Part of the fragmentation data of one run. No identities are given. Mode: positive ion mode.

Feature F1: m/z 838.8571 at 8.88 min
200.9536 <131>
226.9501 <265>
294.9393 <176>
295.9786 <128>
304.9061 <120>
338.1952 <145>
362.9241 <999>
364.9306 <131>
399.2182 <148>
430.9127 <538>
433.0212 <131>
445.3749 <216>
475.3214 <134>
498.8957 <293>
530.8996 <174>
566.9052 <162>
634.9357 <125>
656.2799 <140>
734.8339 <128>
771.5850 <134>
786.8738 <137>
835.6005 <179>

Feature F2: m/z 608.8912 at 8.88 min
129.9828 <320>
133.1031 <293>
191.1409 <143>
200.9529 <999>
201.2171 <146>
215.1188 <213>
226.9555 <383>
265.9718 <193>
273.1439 <163>
277.1685 <156>
322.2151 <173>
324.9682 <196>
336.9274 <346>
337.2077 <150>
355.1881 <146>
404.9328 <156>
484.2843 <150>
509.2379 <156>
533.3741 <206>
538.2417 <183>
606.6923 <150>
607.2758 <153>

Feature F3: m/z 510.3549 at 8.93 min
226.9477 <796>
227.9602 <999>
262.9051 <781>
264.9485 <547>
291.1243 <687>
325.1345 <406>
371.1634 <624>
412.8539 <624>
471.1877 <593>
471.7754 <796>
478.7346 <749>
485.3544 <640>
490.5287 <718>
507.3383 <843>
508.3320 <562>
508.5384 <515>

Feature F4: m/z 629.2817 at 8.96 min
158.9577 <548>
177.0153 <601>
218.9195 <526>
228.9566 <515>
288.9223 <559>
291.9102 <601>
298.9156 <559>
310.9326 <741>
336.7132 <483>
346.8606 <537>
362.9137 <515>
416.8683 <494>
428.2123 <483>
432.8622 <515>
495.3157 <494>
507.2528 <548>
563.4392 <515>
567.2227 <483>
569.3365 <677>
598.8769 <548>
626.4814 <559>
627.2271 <999>

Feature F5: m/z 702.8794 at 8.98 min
158.9621 <292>
200.9531 <123>
218.9126 <118>
226.9497 <999>
227.9528 <113>
228.9515 <123>
283.1777 <106>
288.9133 <123>
294.9490 <152>
320.1394 <123>
347.1846 <125>
362.9305 <361>
376.3565 <120>
405.2975 <118>
429.3928 <106>
430.9017 <169>
430.9394 <96>
447.9029 <120>
472.9079 <123>
591.8284 <101>
639.9053 <113>
699.4827 <133>

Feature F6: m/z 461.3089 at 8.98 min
123.0374 <721>
134.9973 <868>
220.9314 <851>
235.1299 <999>
261.1448 <655>
276.1553 <983>
279.1831 <409>
291.9965 <279>
301.2163 <737>
350.3066 <917>
352.2985 <524>
380.2274 <983>
393.1970 <721>
444.3173 <606>
458.3030 <655>
459.4626 <753>

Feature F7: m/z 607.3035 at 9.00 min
200.9517 <999>
217.1325 <200>
226.9541 <183>
265.9662 <263>
270.9782 <150>
279.0675 <150>
281.1129 <203>
283.7281 <140>
291.1685 <157>
325.2635 <210>
336.9254 <170>
337.9219 <180>
353.9002 <157>
393.2692 <157>
404.9022 <143>
506.2847 <183>
547.2667 <386>
547.4683 <147>
548.2765 <263>
569.2504 <143>
578.2440 <147>
604.5344 <197>

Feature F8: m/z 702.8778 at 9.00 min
158.9652 <170>
226.9513 <999>
227.9500 <197>
231.1044 <124>
286.2311 <139>
294.8747 <124>
294.9363 <306>
320.8565 <105>
329.2420 <197>
330.2471 <102>
362.9279 <481>
363.9331 <156>
381.3004 <126>
383.2304 <105>
383.8930 <102>
397.2291 <114>
430.8346 <119>
434.8759 <168>
446.8856 <109>
465.2131 <146>
575.2179 <129>
700.5669 <131>

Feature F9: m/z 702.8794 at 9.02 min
132.9862 <105>
158.9600 <326>
165.0836 <136>
226.9502 <999>
227.9546 <139>
266.2025 <133>
294.9394 <227>
295.9447 <111>
329.2332 <165>
345.2148 <128>
353.2482 <114>
362.9290 <593>
430.9194 <397>
431.3501 <119>
465.2100 <131>
495.2383 <111>
495.3048 <119>
497.3577 <136>
528.4954 <119>
636.3563 <114>
699.6485 <148>
701.1812 <136>

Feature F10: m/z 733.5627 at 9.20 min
200.9485 <104>
226.9509 <227>
243.8673 <74>
256.9613 <100>
276.9329 <106>
285.9170 <90>
299.1955 <99>
317.8891 <87>
360.3150 <80>
362.9208 <111>
393.2960 <999>
394.1524 <73>
394.2995 <655>
394.9944 <74>
395.3078 <196>
396.3166 <87>
413.2167 <104>
430.9207 <81>
463.8883 <80>
626.8674 <74>
632.8211 <100>
634.8626 <80>

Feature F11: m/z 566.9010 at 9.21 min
129.9852 <99>
158.9632 <652>
190.9265 <99>
197.1333 <85>
200.9434 <80>
205.1576 <85>
218.1624 <93>
226.9505 <999>
227.9601 <146>
230.2543 <99>
233.0988 <104>
233.1505 <116>
294.9388 <110>
362.9266 <127>
363.9358 <97>
430.3047 <95>
450.3873 <87>
457.2258 <133>
497.3219 <133>
502.3652 <83>
517.3859 <83>
527.4114 <80>

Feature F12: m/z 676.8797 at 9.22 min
97.0994 <185>
111.1154 <157>
129.9874 <140>
158.9594 <190>
169.1977 <190>
170.1517 <143>
198.1854 <154>
200.9511 <828>
226.9507 <266>
234.2312 <190>
268.2520 <243>
321.3127 <333>
336.9259 <610>
337.9328 <140>
338.3430 <999>
339.1623 <151>
339.2502 <196>
339.3399 <523>
378.9207 <255>
430.9036 <143>
447.8945 <157>
675.2439 <308>

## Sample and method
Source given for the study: Scleractinia
Instrument: maXis
Preparation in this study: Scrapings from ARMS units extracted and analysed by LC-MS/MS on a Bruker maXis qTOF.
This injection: method: maXis qTOF LC-MS; material: ARMS unit scrapings; setting: coral reef with pH gradient, Papua New Guinea
Title: Papua New Guinea pH gradient ARMS
MassIVE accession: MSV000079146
